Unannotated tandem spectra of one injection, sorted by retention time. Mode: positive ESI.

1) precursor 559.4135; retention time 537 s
peak_mz,RelativeIntensity %
137.0085,35
193.0159,66
207.0338,61
209.0133,35
211.0280,74
225.0435,100
227.0265,32
229.0004,30
293.1428,89
294.1415,28
323.2417,35
397.2582,33
541.3928,36
557.3676,43

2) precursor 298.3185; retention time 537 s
peak_mz,RelativeIntensity %
73.0477,32
74.0611,100
139.0663,22
181.0029,25
227.0381,27
256.2984,63
265.0199,24
281.0476,30
283.0368,36

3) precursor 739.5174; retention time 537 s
peak_mz,RelativeIntensity %
221.0854,7
225.0438,7
281.0484,8
299.0622,17
341.0184,13
359.0338,6
415.0390,6
423.1799,7
433.2964,26
435.2980,11
735.4675,10
736.4629,33
736.5280,13
737.4752,100

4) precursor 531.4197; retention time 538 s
peak_mz,RelativeIntensity %
137.0096,49
179.0018,100
193.0164,42
194.9968,81
196.9756,41
197.0130,34
210.9909,36
211.0269,39
213.0068,43
214.9855,45
229.0021,50
371.2427,48
528.3527,72
529.3517,75

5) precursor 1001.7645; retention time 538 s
peak_mz,RelativeIntensity %
433.2992,29
434.2971,12
435.3004,5
497.3788,16
498.3852,3
511.3596,100
512.3610,41
513.3694,26
514.3704,7
525.3436,4
525.4128,8
526.4117,6
527.3537,9
528.3563,4

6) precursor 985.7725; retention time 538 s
peak_mz,RelativeIntensity %
433.3012,6
473.2907,3
493.2666,3
509.3433,4
510.3423,2
511.3599,100
512.3628,42
513.3715,60
514.3779,20
515.3738,7

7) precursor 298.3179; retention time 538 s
peak_mz,RelativeIntensity %
71.0868,10
74.0603,100
85.1010,4
102.0912,3
116.1070,4
144.1372,3
225.0426,4
229.9999,3
248.9906,4
254.2853,5
256.2993,42
257.3029,9
266.9979,4

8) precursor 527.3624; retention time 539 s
peak_mz,RelativeIntensity %
121.0139,7
137.0093,15
153.0047,6
171.0142,6
179.0033,3
193.0186,4
194.9968,5
229.0012,3
507.4155,20
508.4145,4
509.3470,4
509.3912,7
525.3381,100
525.4257,13

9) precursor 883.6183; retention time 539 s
peak_mz,RelativeIntensity %
307.2132,6
433.2972,100
434.3008,43
435.2988,18
475.3950,10
476.4009,5
495.2780,5
509.2957,6
561.3647,5
577.3931,20
578.3997,6
579.3746,13
580.3809,6
881.5728,10

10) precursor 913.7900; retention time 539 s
peak_mz,RelativeIntensity %
433.2973,50
434.3004,77
435.3000,72
436.2988,35
439.3032,16
579.3757,23
593.3845,20
601.4839,46
602.4868,73
603.4852,100
604.4860,58
663.4601,25
677.4817,30
845.6684,18

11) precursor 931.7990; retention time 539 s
peak_mz,RelativeIntensity %
433.2975,60
434.2998,84
435.2971,100
436.2974,35
437.2965,7
601.4829,22
602.4875,12
603.4866,6
677.4810,8
678.4868,7
769.6696,13
770.6705,8
911.7122,7
912.7159,8

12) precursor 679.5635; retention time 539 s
peak_mz,RelativeIntensity %
137.0104,28
153.0045,37
238.9683,27
254.9618,28
323.1009,27
339.0940,26
353.2846,100
391.3074,28
647.4893,36
661.4468,44
663.4858,26
676.4626,32
677.3616,50
677.4712,86

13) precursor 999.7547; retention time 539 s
peak_mz,RelativeIntensity %
433.2970,19
434.2960,6
497.3809,7
498.3883,3
509.3478,3
511.3604,100
512.3618,40
513.3697,17
514.3694,6
525.3364,5
525.4127,10
526.4138,3
527.3543,5
528.3602,3

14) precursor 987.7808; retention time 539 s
peak_mz,RelativeIntensity %
433.2972,4
473.2925,2
475.3994,2
493.2643,3
494.2639,2
509.3383,4
510.3528,2
511.3599,100
512.3622,42
513.3717,60
514.3744,21
515.3740,11
971.7549,2

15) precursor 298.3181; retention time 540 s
peak_mz,RelativeIntensity %
57.0712,3
71.0838,3
74.0609,100
254.2825,4
256.3000,60
257.3044,8
258.3075,3
265.0178,3

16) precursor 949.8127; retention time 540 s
peak_mz,RelativeIntensity %
391.3057,4
457.3884,32
458.3913,12
459.3902,4
473.2904,12
474.2920,4
475.3989,100
476.4009,37
477.3992,12
601.4847,14
602.4875,6
769.6708,10
770.6742,6
771.6710,3

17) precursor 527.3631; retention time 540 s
peak_mz,RelativeIntensity %
121.0153,11
137.0090,20
153.0049,15
171.0134,13
179.0012,8
193.0148,8
193.0523,7
194.9944,10
211.0316,8
507.4165,21
508.4120,12
509.4075,8
525.3378,100
525.4219,18

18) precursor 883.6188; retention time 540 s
peak_mz,RelativeIntensity %
433.2975,100
434.3002,41
435.2975,13
475.3965,7
476.3987,5
495.2800,4
509.2947,9
561.3629,4
577.3947,14
578.3985,8
579.3799,11
580.3805,5
705.4598,5
881.5731,12

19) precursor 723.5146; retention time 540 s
peak_mz,RelativeIntensity %
720.4646,7
721.4818,100

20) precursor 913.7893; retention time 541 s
peak_mz,RelativeIntensity %
433.2962,55
434.3010,70
435.2988,89
436.2967,37
439.3008,25
577.3534,20
601.4861,58
602.4874,87
603.4840,100
604.4897,66
663.4608,31
677.4811,30
678.4854,27
845.6658,22

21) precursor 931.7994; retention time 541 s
peak_mz,RelativeIntensity %
433.2985,69
434.3000,83
435.2979,100
436.2986,36
437.2937,8
601.4838,26
602.4868,14
603.4885,8
677.4821,8
678.4808,8
769.6708,16
770.6747,9
911.7131,8
912.7145,9

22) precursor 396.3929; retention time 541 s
peak_mz,RelativeIntensity %
83.0861,3
109.1007,3
133.0148,4
133.0540,3
149.0459,10
151.0254,4
153.0093,3
167.0546,7
181.0795,3
354.3729,100
355.3751,27
356.3766,6
379.3129,3
394.2129,3

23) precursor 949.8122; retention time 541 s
peak_mz,RelativeIntensity %
205.1080,4
391.3057,5
457.3882,36
458.3913,13
459.3897,4
473.2891,11
474.2917,4
475.3989,100
476.4012,39
477.3996,13
601.4849,12
602.4859,7
769.6714,9
770.6738,6

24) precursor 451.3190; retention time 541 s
peak_mz,RelativeIntensity %
137.0093,15
164.9857,43
179.0016,100
180.0013,21
180.9810,34
194.9963,60
197.0118,34
210.9912,20
213.0067,26
214.9855,18
229.0021,26
249.0795,17
267.0883,15
433.2965,22

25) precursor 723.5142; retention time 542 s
peak_mz,RelativeIntensity %
147.1198,2
482.8310,4
707.5092,2
720.4668,6
721.4826,100

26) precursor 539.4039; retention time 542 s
peak_mz,RelativeIntensity %
137.0092,43
155.0210,29
193.0178,28
209.0520,26
211.1267,59
214.9868,31
225.0442,52
230.9849,30
293.1426,34
355.0714,27
523.4033,100
524.4035,26
537.2568,37
537.3845,35

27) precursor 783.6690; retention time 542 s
peak_mz,RelativeIntensity %
179.0009,89
194.9960,54
281.1075,85
289.2009,58
307.2118,100
433.2916,41
449.2916,72
475.3996,96
476.4010,47
601.4832,54
767.6158,95
768.6238,51
781.1838,66
781.5536,38

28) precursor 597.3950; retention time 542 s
peak_mz,RelativeIntensity %
164.9863,29
179.0012,100
180.9801,24
194.9960,66
197.0123,44
210.9913,22
213.0063,40
229.0021,30
249.0809,21
263.0948,18
267.0894,21
281.1058,20
433.2966,29
595.4139,16

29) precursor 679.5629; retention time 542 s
peak_mz,RelativeIntensity %
95.0851,28
153.0014,33
256.9779,35
263.0936,35
323.0976,35
341.1118,28
353.2849,100
368.2839,30
407.2993,49
647.4812,72
676.4666,46
677.3472,64
677.4559,82
677.5319,43

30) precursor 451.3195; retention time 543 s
peak_mz,RelativeIntensity %
121.0143,16
164.9861,42
179.0016,100
180.0015,17
180.9819,31
194.9959,53
196.9765,13
197.0111,36
198.9917,17
210.9901,18
213.0064,25
214.9867,13
229.0021,20
249.0793,17

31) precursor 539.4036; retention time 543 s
peak_mz,RelativeIntensity %
137.0083,88
153.0032,52
155.0028,32
197.9763,34
198.9755,47
214.9864,54
215.9833,41
216.9796,36
225.0434,38
282.2762,41
355.0714,43
523.4049,100
524.4121,42
537.4092,36

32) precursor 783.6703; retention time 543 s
peak_mz,RelativeIntensity %
179.0022,60
194.9966,33
281.1047,57
289.2011,47
307.2126,74
433.2969,34
449.2891,41
457.3887,27
475.4000,100
476.4040,44
601.4851,36
767.6169,43
768.6251,32
781.1806,30

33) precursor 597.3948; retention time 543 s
peak_mz,RelativeIntensity %
164.9859,34
179.0011,100
180.9815,25
194.9960,71
197.0122,43
210.9913,25
213.0074,39
214.9869,13
229.0016,33
249.0791,32
267.0903,20
281.1075,24
433.2961,28
595.4146,14

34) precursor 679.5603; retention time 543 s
peak_mz,RelativeIntensity %
137.0073,40
153.0065,32
238.9687,27
281.1103,28
341.0704,29
353.2802,52
389.2881,27
407.2981,36
647.4839,31
665.4802,29
676.4583,26
677.3599,69
677.4113,34
677.4877,100

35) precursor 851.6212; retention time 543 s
peak_mz,RelativeIntensity %
361.2381,94
379.2530,57
380.2614,29
381.2737,25
399.3041,31
433.2980,94
434.3033,23
497.3886,35
524.4044,29
829.6548,37
847.4939,34
848.5724,43
849.5211,30
849.5825,100

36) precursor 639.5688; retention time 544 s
peak_mz,RelativeIntensity %
121.0141,100
137.0085,69
153.0043,74
155.0217,23
171.0144,50
179.0013,48
194.9984,27
389.2884,35
391.3054,93
407.2965,32
601.4850,68
602.4867,28
637.4333,37
637.4562,45

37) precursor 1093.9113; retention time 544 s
peak_mz,RelativeIntensity %
433.2972,45
434.2982,17
435.2993,7
475.4007,3
601.4846,100
602.4863,52
603.4847,23
604.4868,7
641.4801,2
769.6652,4
841.6379,3
845.6686,4
1079.9072,3
1080.9102,4

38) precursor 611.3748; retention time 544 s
peak_mz,RelativeIntensity %
179.0020,100
180.9793,25
194.9960,75
197.0107,32
210.9927,33
213.0061,38
229.0027,32
263.0951,38
265.0752,20
281.1055,28
283.0869,23
355.0712,16
609.3349,60
609.4326,44

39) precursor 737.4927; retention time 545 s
peak_mz,RelativeIntensity %
179.0009,11
281.0484,11
281.1040,7
299.0611,6
307.2078,9
415.0298,7
433.2970,56
434.2996,18
502.3645,7
512.3683,7
733.3801,8
734.4399,15
734.4834,12
735.4626,100

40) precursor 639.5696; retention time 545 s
peak_mz,RelativeIntensity %
121.0140,84
137.0089,92
153.0035,100
171.0142,43
178.9998,44
194.9964,29
229.0008,20
281.1070,27
373.2947,23
391.3033,58
407.3011,33
601.4845,57
602.4879,21
637.4265,41

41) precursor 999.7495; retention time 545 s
peak_mz,RelativeIntensity %
433.2981,28
434.2998,10
435.2946,3
497.3819,6
509.3456,4
511.3586,100
512.3629,29
513.3676,17
514.3658,4
525.4113,7
526.4163,4
527.3525,3
533.3887,3
535.3674,3

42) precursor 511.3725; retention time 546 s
peak_mz,RelativeIntensity %
137.0095,57
153.0027,25
171.0152,20
239.0035,100
240.0055,41
240.9997,27
252.9830,20
254.9982,77
256.0006,19
257.0105,18
270.9933,29
323.0967,36
339.0943,27
509.3446,77

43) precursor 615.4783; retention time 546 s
peak_mz,RelativeIntensity %
179.0013,100
180.9807,20
194.9959,69
196.9761,14
197.0109,35
210.9906,27
213.0068,34
229.0013,43
263.0945,50
281.1056,52
283.0866,19
599.4327,21
612.3592,19
613.3691,50

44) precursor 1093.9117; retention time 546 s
peak_mz,RelativeIntensity %
433.2980,43
434.3014,14
435.2942,7
473.2887,3
601.4843,100
602.4866,46
603.4832,22
604.4957,3
769.6722,5
770.6777,3
845.6710,2
1079.9021,3
1080.9069,2

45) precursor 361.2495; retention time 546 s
peak_mz,RelativeIntensity %
73.0470,32
179.0009,29
193.0148,13
193.0530,100
194.0537,29
194.9956,24
195.0514,14
209.0128,9
209.0477,81
210.0477,24
211.0268,14
211.0633,16
213.0076,10
228.9982,8

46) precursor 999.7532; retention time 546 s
peak_mz,RelativeIntensity %
433.2969,49
434.3042,12
435.2997,6
497.3785,4
509.2930,4
509.3431,4
511.3602,100
512.3616,43
513.3685,24
514.3721,4
525.4123,7
531.4077,7
533.3828,8
997.6989,4

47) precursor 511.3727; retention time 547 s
peak_mz,RelativeIntensity %
137.0085,27
153.0049,32
171.0152,17
239.0038,100
240.0048,28
252.9823,24
255.0007,74
256.9981,27
270.9952,18
323.0981,29
324.1006,21
339.0911,27
341.1064,30
509.3436,43

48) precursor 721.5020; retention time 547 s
peak_mz,RelativeIntensity %
115.0928,13
129.1098,24
147.1185,20
165.1281,14
409.1355,23
683.4078,19
701.4722,15
705.4920,16
705.5745,11
706.5127,13
717.4573,15
718.3946,18
718.4730,20
719.4684,100

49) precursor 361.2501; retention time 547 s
peak_mz,RelativeIntensity %
73.0478,32
91.0565,9
179.0002,22
193.0179,15
193.0535,100
194.0581,24
194.9949,13
209.0476,85
210.0469,20
211.0450,21
211.0655,18
212.0618,8
213.0056,13
227.0233,11

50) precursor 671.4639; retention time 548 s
peak_mz,RelativeIntensity %
137.0088,7
153.0035,5
171.0144,3
321.2274,3
339.2320,4
407.3005,4
633.5027,4
634.5078,3
635.5258,3
651.5188,6
652.5241,3
653.4379,2
668.4210,5
669.4346,100

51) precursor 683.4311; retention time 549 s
peak_mz,RelativeIntensity %
121.0141,21
137.0089,19
223.0641,18
355.0714,36
359.0315,17
391.3047,17
407.2974,24
429.0851,18
667.5110,17
680.3904,31
680.5461,41
681.3972,100
681.4930,26
681.5480,36

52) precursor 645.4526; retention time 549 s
peak_mz,RelativeIntensity %
121.0146,68
137.0082,46
179.0008,78
194.9960,67
213.0064,43
229.0025,53
263.0960,72
281.1045,100
391.3059,71
601.4856,98
602.4873,62
611.4313,61
627.4221,40
642.4800,39

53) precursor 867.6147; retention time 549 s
peak_mz,RelativeIntensity %
149.0443,4
327.2731,14
328.2742,4
399.3136,6
420.3411,5
433.2982,15
434.2989,8
473.2951,4
511.3592,6
569.2707,5
863.5549,4
864.5590,9
865.4648,4
865.5752,100

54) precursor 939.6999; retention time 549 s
peak_mz,RelativeIntensity %
221.1032,13
239.1135,29
240.1135,4
327.2697,4
433.2998,17
434.2992,6
455.3764,3
469.3468,3
471.3671,100
472.3711,38
473.3728,16
474.3684,4
673.4500,4
677.4791,4

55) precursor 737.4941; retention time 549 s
peak_mz,RelativeIntensity %
129.1108,7
149.0464,11
263.0908,7
281.0973,8
307.2092,6
433.2969,57
434.2984,14
435.2899,11
476.3997,6
733.5322,8
734.4270,10
734.5080,8
735.3604,10
735.4617,100

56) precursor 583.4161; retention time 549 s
peak_mz,RelativeIntensity %
73.0481,16
137.0131,12
147.1194,15
210.9919,9
293.1453,9
294.1408,9
298.9857,10
513.3715,13
565.4402,25
566.4445,11
567.4651,10
581.3153,11
581.3967,100
581.4800,19

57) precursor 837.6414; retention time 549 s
peak_mz,RelativeIntensity %
83.0867,27
433.2952,72
434.2864,35
435.2956,25
473.2867,31
511.3683,26
531.4084,25
532.4065,24
659.4642,28
804.5624,27
833.5909,64
834.5004,28
834.5762,37
835.6082,100

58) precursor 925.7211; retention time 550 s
peak_mz,RelativeIntensity %
433.2974,100
434.2992,37
435.2978,15
436.2986,4
473.2903,3
601.4843,3

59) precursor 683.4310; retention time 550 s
peak_mz,RelativeIntensity %
137.0101,17
153.0047,20
223.0641,16
299.0638,16
355.0683,43
359.0265,16
407.3020,31
667.5123,25
680.3879,33
680.4723,16
680.5482,63
681.3985,100
681.4760,34
681.5476,34

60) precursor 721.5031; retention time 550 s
peak_mz,RelativeIntensity %
129.1095,21
147.1190,11
214.9881,12
339.0523,10
482.8245,19
483.3391,9
483.8301,11
705.4833,14
705.5815,10
718.3986,11
718.4429,11
718.5010,13
719.4647,100
719.5321,20

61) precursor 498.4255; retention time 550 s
peak_mz,RelativeIntensity %
118.9981,6
121.0137,100
122.0142,12
123.0104,7
137.0086,76
138.0087,8
153.0039,35
155.0197,9
171.0145,22
205.1075,11
221.1025,5
223.1168,10
239.1132,5
391.3051,6

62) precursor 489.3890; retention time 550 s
peak_mz,RelativeIntensity %
118.9983,18
121.0139,56
137.0085,100
138.0097,8
153.0034,57
155.0197,22
171.0139,33
203.0914,20
205.1077,15
221.1025,22
223.1178,11
239.1127,22
371.2774,9
389.2883,12

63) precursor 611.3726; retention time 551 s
peak_mz,RelativeIntensity %
179.0009,98
180.9791,23
194.9961,100
197.0113,30
210.9924,39
213.0062,42
214.9868,27
229.0022,59
263.0963,23
281.1050,52
297.0974,29
599.4297,22
609.3351,42
609.4273,39

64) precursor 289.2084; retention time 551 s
peak_mz,RelativeIntensity %
104.9828,18
118.9985,76
121.0141,92
122.0158,12
122.9912,7
123.0098,14
137.0077,100
138.0122,15
139.0013,11
139.0226,9
153.0030,57
154.0016,8
155.0195,21
171.0144,36

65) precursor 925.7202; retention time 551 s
peak_mz,RelativeIntensity %
433.2972,100
434.2993,37
435.2973,15
436.2972,3
473.2892,2
601.4846,3

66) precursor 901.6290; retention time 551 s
peak_mz,RelativeIntensity %
433.2974,100
434.2994,36
435.2969,15
436.2993,3
601.4836,2

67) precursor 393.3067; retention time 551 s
peak_mz,RelativeIntensity %
97.1015,6
121.0319,8
149.0234,100
150.0271,21
154.0096,5
281.1740,19
354.3740,27
379.3281,6
391.2075,19

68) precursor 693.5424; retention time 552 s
peak_mz,RelativeIntensity %
171.0133,14
238.9687,19
254.9626,14
256.9725,17
339.0562,33
407.3097,12
409.1240,12
426.1712,13
677.5270,13
690.4462,17
691.3301,23
691.4016,19
691.4507,35
691.5054,100

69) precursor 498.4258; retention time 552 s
peak_mz,RelativeIntensity %
118.9978,9
121.0137,100
122.0143,10
123.0112,9
137.0089,69
138.0088,8
153.0036,36
155.0193,11
171.0142,22
205.1076,11
221.1015,6
223.1189,10
239.1140,6
391.3048,7

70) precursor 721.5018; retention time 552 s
peak_mz,RelativeIntensity %
129.1086,14
147.1219,17
231.2176,14
407.2999,12
482.3322,16
482.8286,8
683.4189,10
685.4218,9
705.4814,10
707.4962,8
718.3942,11
718.4697,18
719.3430,8
719.4620,100

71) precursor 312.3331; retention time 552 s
peak_mz,RelativeIntensity %
71.0880,17
88.0753,100
95.0883,33
102.0915,80
109.1026,17
116.1088,80
135.1173,19
137.0976,23
151.1469,23
158.1487,22
225.0384,19
228.2339,32
268.2971,21
270.2803,16

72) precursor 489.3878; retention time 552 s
peak_mz,RelativeIntensity %
118.9982,14
121.0136,64
137.0090,100
138.0092,10
153.0040,58
155.0190,21
171.0145,46
203.0927,13
205.1091,12
221.1026,21
223.1168,11
239.1140,23
371.2784,10
389.2885,11

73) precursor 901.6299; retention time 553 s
peak_mz,RelativeIntensity %
433.2975,100
434.2996,37
435.2974,14
436.2982,3
601.4820,2

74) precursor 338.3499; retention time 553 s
peak_mz,RelativeIntensity %
69.0700,53
79.0538,31
81.0707,38
83.0864,100
93.0707,35
95.0860,67
97.0653,41
97.1014,71
107.0854,73
109.1016,27
111.0817,45
114.0902,35
125.0965,40
135.1188,39

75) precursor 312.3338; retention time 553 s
peak_mz,RelativeIntensity %
69.0702,41
74.0609,60
75.0266,39
77.0032,39
79.0581,37
81.0715,57
83.0870,38
88.0761,100
95.0848,37
102.0912,85
116.1082,33
124.0098,31
158.1519,39
242.2490,29

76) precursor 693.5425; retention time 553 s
peak_mz,RelativeIntensity %
194.9949,25
263.0920,17
339.0555,25
340.0593,21
407.2994,22
409.1250,16
425.1656,18
673.4119,24
675.4120,17
690.4472,31
690.5182,25
691.3834,19
691.4526,32
691.5145,100

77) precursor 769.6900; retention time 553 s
peak_mz,RelativeIntensity %
179.0015,100
194.9966,47
197.0134,60
210.9920,26
213.0067,31
229.0028,36
263.0948,29
281.1064,30
321.3163,31
338.3415,89
339.3484,23
433.2957,78
435.2845,42
767.5261,39

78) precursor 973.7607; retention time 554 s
peak_mz,RelativeIntensity %
239.1147,3
471.3692,3
475.3995,6
497.3798,100
498.3821,43
499.3818,11
500.3820,5
503.4284,5
509.2938,9
510.2961,3
511.3575,3
719.4408,3
723.4328,3
737.4443,5

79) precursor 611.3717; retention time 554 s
peak_mz,RelativeIntensity %
179.0013,100
180.9820,26
194.9960,82
197.0104,43
210.9900,29
213.0070,49
229.0022,48
263.0946,42
265.0744,19
281.1037,54
283.0855,26
599.4351,19
609.3405,44
609.4299,33

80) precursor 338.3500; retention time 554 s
peak_mz,RelativeIntensity %
69.0701,79
81.0703,49
83.0856,100
93.0699,52
95.0859,54
97.0649,46
97.1014,68
100.0757,48
107.0855,52
109.1013,32
111.0811,33
114.0915,32
121.1012,46
135.1171,53

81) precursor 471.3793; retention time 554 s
peak_mz,RelativeIntensity %
118.9982,18
121.0138,43
134.9932,13
137.0087,100
138.0088,12
153.0035,74
155.0186,19
164.9854,13
171.0142,42
179.0012,33
194.9958,20
221.1021,19
239.1129,21
433.2974,17

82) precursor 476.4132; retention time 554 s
peak_mz,RelativeIntensity %
121.0136,100
137.0087,87
153.0035,44
164.9856,28
171.0139,26
179.0011,69
180.9808,20
194.9962,43
197.0119,22
205.1070,15
213.0066,18
229.0012,18
249.0783,16
433.2964,32

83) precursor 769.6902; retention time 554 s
peak_mz,RelativeIntensity %
179.0012,15
194.9942,10
197.0111,6
213.0073,6
229.0026,6
281.1035,6
303.3048,10
321.3138,21
338.3408,100
339.3435,22
433.2975,65
434.2987,26
435.2958,13
767.4955,6

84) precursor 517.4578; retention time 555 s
peak_mz,RelativeIntensity %
121.0135,100
122.0147,14
137.0088,70
138.0076,8
153.0033,48
154.0034,10
155.0201,11
171.0152,24
205.1075,22
223.1176,23
373.2905,11
391.3039,18
457.3856,9
475.3993,14

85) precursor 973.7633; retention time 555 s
peak_mz,RelativeIntensity %
407.2948,3
471.3686,4
475.3972,5
491.2865,3
497.3795,100
498.3821,41
499.3813,15
500.3802,4
503.4277,6
509.2967,7
511.3587,3
639.5521,3
737.4488,4
905.6343,3

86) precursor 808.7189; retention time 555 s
peak_mz,RelativeIntensity %
137.0080,4
153.0035,6
171.0140,4
221.1018,13
239.1132,23
240.1146,4
338.3419,9
387.2738,3
405.2815,4
471.3666,100
472.3683,36
473.2896,6
473.3703,14
474.3712,2

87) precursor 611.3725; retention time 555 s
peak_mz,RelativeIntensity %
179.0007,100
180.9795,32
194.9957,93
196.9764,21
197.0114,48
210.9898,29
213.0057,54
229.0010,53
263.0939,52
265.0748,26
281.1060,65
283.0858,26
609.3345,50
609.4164,40

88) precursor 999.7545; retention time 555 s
peak_mz,RelativeIntensity %
433.2957,22
434.2978,6
511.3585,100
512.3594,38
513.3633,14
514.3603,2
533.3837,3

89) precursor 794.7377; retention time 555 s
peak_mz,RelativeIntensity %
121.0132,37
137.0087,19
153.0028,16
194.9976,15
205.1077,35
221.1023,15
223.1181,31
239.1117,13
338.3409,34
373.2954,20
391.3077,39
457.3902,32
475.3988,100
476.4024,42

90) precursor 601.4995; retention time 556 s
peak_mz,RelativeIntensity %
164.9856,35
179.0011,100
180.0015,19
180.9812,29
194.9961,60
197.0115,41
198.9913,17
210.9913,23
213.0064,31
229.0018,29
249.0789,25
263.0955,18
267.0895,23
281.1058,21

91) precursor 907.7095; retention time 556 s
peak_mz,RelativeIntensity %
307.2112,7
433.2969,100
434.2994,60
435.2968,53
436.2974,18
475.3975,9
601.4831,57
602.4859,30
603.4846,12
745.5793,5
747.5645,5
887.6267,4
888.6270,7
889.6244,4

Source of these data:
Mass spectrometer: maXis
Sample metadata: run type: blank
Title: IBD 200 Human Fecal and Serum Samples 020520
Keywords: human, fecal, IBD
MassIVE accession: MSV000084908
